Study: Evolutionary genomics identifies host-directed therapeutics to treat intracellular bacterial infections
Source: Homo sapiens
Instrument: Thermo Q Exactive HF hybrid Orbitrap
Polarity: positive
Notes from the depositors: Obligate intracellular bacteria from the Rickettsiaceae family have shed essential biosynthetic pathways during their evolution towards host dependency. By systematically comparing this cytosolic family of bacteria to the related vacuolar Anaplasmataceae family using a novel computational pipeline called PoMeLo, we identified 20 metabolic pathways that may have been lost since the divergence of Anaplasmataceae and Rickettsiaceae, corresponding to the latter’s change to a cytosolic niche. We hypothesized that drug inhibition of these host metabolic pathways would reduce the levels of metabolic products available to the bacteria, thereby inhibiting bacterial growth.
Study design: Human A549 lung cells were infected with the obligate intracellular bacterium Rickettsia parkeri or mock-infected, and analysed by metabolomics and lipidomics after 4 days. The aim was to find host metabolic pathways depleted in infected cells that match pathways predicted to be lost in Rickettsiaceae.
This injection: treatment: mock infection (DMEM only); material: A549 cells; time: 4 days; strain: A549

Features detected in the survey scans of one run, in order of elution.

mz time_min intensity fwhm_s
1510.148 6.66 3.4e6 5
613.556 6.66 2.2e6 5
1136.795 6.66 1.8e6 5
614.559 6.66 1.4e6 6
1590.269 6.66 1.2e6 2
639.572 6.66 8.9e5 3
1151.812 6.67 1.6e6 4
712.587 6.67 1.1e6 6
774.704 6.68 3.5e6 8
788.672 6.68 1.8e6 6
486.298 6.68 1.3e6 3
1134.788 6.68 6.2e6 6
1508.140 6.68 5.8e6 4
1554.220 6.68 4.2e6 5
875.757 6.68 1.3e6 6
1536.162 6.68 1.1e6 3
638.656 6.69 2.1e6 9
610.626 6.69 1.9e6 5
855.700 6.69 1.7e6 5
1552.188 6.69 1.7e6 7
623.621 6.69 1.2e6 6
605.585 6.69 1.1e6 5
668.562 6.69 1.1e6 5
1577.294 6.70 1.3e6 7
587.549 6.70 1.3e6 6
745.595 6.70 9.9e5 6
1573.272 6.71 4.8e6 6
775.027 6.71 2.5e6 5
813.652 6.71 2.0e6 4
773.397 6.71 1.7e6 5
820.619 6.71 1.5e6 6
1152.818 6.71 1.0e6 5
785.587 6.71 1.0e6 4
1108.773 6.71 2.0e6 5
774.226 6.71 1.8e6 4
861.741 6.71 1.7e6 7
598.541 6.71 1.4e6 5
599.544 6.71 1.1e6 3
876.761 6.71 9.6e5 6
1576.277 6.72 2.3e6 12
812.591 6.72 1.3e6 5
1552.289 6.72 1.2e6 4
854.663 6.73 7.5e6 8
832.608 6.73 1.6e6 7
818.673 6.73 1.5e6 6
774.981 6.73 9.2e5 3
862.745 6.73 1.3e6 6
832.691 6.74 9.0e6 7
812.654 6.74 8.5e6 6
1423.148 6.74 1.7e6 3
775.862 6.74 1.6e6 6
761.626 6.74 1.1e6 6
764.575 6.75 5.8e6 14
641.512 6.75 2.0e6 3
833.611 6.75 1.0e6 5
293.226 6.76 8.6e5 3
794.643 6.76 7.0e6 5
750.560 6.76 5.2e6 17
609.525 6.76 4.3e6 4
846.636 6.76 1.3e6 4
624.641 6.76 1.1e6 5
872.650 6.76 9.2e5 2
649.517 6.77 1.1e7 3
704.559 6.77 5.7e6 5
385.274 6.77 4.0e6 4
311.237 6.77 3.0e6 4
624.557 6.77 2.7e6 5
665.491 6.77 2.4e6 4
667.528 6.77 1.6e6 3
668.531 6.77 1.2e6 3
728.655 6.77 1.2e6 3
1276.046 6.77 1.0e6 2
658.578 6.77 9.2e5 3
653.551 6.78 4.2e6 3
876.685 6.78 2.1e6 5
675.533 6.78 1.7e6 3
858.705 6.78 4.2e6 4
752.559 6.78 2.5e6 5
1504.206 6.78 2.3e6 4
787.640 6.78 1.5e6 4
1531.227 6.79 3.9e6 3
796.664 6.79 1.5e6 7
820.658 6.79 9.3e5 6
1460.142 6.80 2.9e6 6
916.680 6.81 2.2e6 5
1486.155 6.81 1.2e6 4
762.637 6.81 9.2e6 6
799.673 6.81 7.9e6 5
768.590 6.82 4.7e6 7
942.697 6.82 1.7e6 5
872.741 6.82 1.6e6 6
814.037 6.82 1.2e6 3
1528.170 6.82 9.3e5 4
1587.316 6.83 3.1e6 5
813.826 6.83 1.7e6 3
618.545 6.83 1.1e6 2
686.572 6.83 4.4e6 5
1231.512 6.83 1.4e6 4
301.789 6.84 5.0e6 7
814.128 6.84 2.7e6 5
589.555 6.84 2.3e6 6
807.612 6.84 1.9e6 6
1593.266 6.84 1.4e6 4
391.284 6.84 9.8e5 14
814.999 6.85 3.2e6 3
881.682 6.85 1.0e6 11
943.699 6.85 9.4e5 5
1517.238 6.86 4.5e6 4
813.266 6.86 4.2e6 5
812.352 6.86 2.8e6 5
813.345 6.86 2.2e6 3
706.575 6.86 2.5e6 6
813.312 6.86 1.6e6 5
816.186 6.86 9.2e5 4
1586.275 6.86 9.2e5 2
814.597 6.87 4.5e6 6
301.793 6.87 4.3e6 7
687.575 6.87 2.0e6 5
972.735 6.87 1.8e6 6
787.266 6.87 1.0e6 3
820.207 6.87 1.0e6 6
780.592 6.88 1.0e7 9
871.736 6.88 2.8e6 7
880.679 6.88 1.5e6 9
806.607 6.88 4.0e6 6
1574.331 6.89 3.2e6 4
1569.266 6.89 2.4e6 8
1578.295 6.89 1.2e6 2
786.638 6.90 7.3e6 8
812.616 6.90 1.6e6 5
611.562 6.90 1.3e6 4
946.720 6.90 1.1e6 3
845.719 6.90 9.1e5 8
788.925 6.90 8.5e5 2
809.651 6.90 6.0e6 4
646.598 6.90 2.6e6 3
662.606 6.91 1.8e6 5
641.512 6.91 1.2e6 3
651.553 6.91 9.6e5 3
812.655 6.92 4.4e6 9
531.478 6.92 2.2e6 3
632.598 6.92 1.6e6 3
1572.234 6.92 1.3e6 4
569.434 6.92 1.2e6 3
576.536 6.92 1.1e6 4
754.575 6.92 1.1e6 8
618.582 6.92 1.1e6 5
855.697 6.92 8.6e5 3
819.654 6.93 6.7e6 7
733.594 6.93 6.3e6 6
419.352 6.93 4.1e6 3
874.700 6.93 3.6e6 6
644.598 6.93 1.0e6 6
1574.243 6.94 9.2e5 4
875.705 6.95 2.0e6 6
718.575 6.95 1.4e6 11
838.630 6.96 5.9e6 6
813.776 6.96 1.9e6 4
861.682 6.96 1.6e6 6
672.615 6.96 8.7e5 4
864.646 6.97 6.4e6 6
820.657 6.97 3.6e6 5
682.635 6.97 9.8e5 10
815.004 6.97 9.6e5 3
850.669 6.98 8.1e6 6
900.718 6.98 3.6e6 7
788.615 6.98 2.5e6 11
732.554 6.98 1.9e6 11
813.756 6.98 1.6e6 3
596.598 6.98 1.4e6 5
1144.008 6.98 1.0e6 3
945.715 6.98 1.0e6 5
782.651 6.99 5.5e6 5
301.798 6.99 1.3e6 3
1160.002 6.99 1.0e6 4
822.639 7.00 2.2e6 5
620.597 7.00 1.2e6 6
629.551 7.00 1.1e7 4
591.496 7.00 8.5e6 4
651.532 7.00 4.3e6 4
620.562 7.00 2.9e6 5
551.503 7.00 1.9e6 4
611.540 7.00 1.7e6 3
944.711 7.00 1.5e6 9
607.470 7.00 1.2e6 4
926.732 7.00 1.1e6 8
625.518 7.00 9.0e5 4
817.683 7.01 1.1e7 2
918.695 7.01 9.0e6 6
1186.019 7.01 2.8e6 3
890.661 7.02 2.5e6 9
387.290 7.02 1.6e6 5
658.578 7.02 1.1e6 7
758.603 7.02 7.3e6 10
672.591 7.02 3.9e6 5
798.601 7.02 3.4e6 6
301.793 7.02 2.1e6 4
696.650 7.02 1.9e6 5
655.566 7.02 1.4e6 4
1181.063 7.02 1.0e6 3
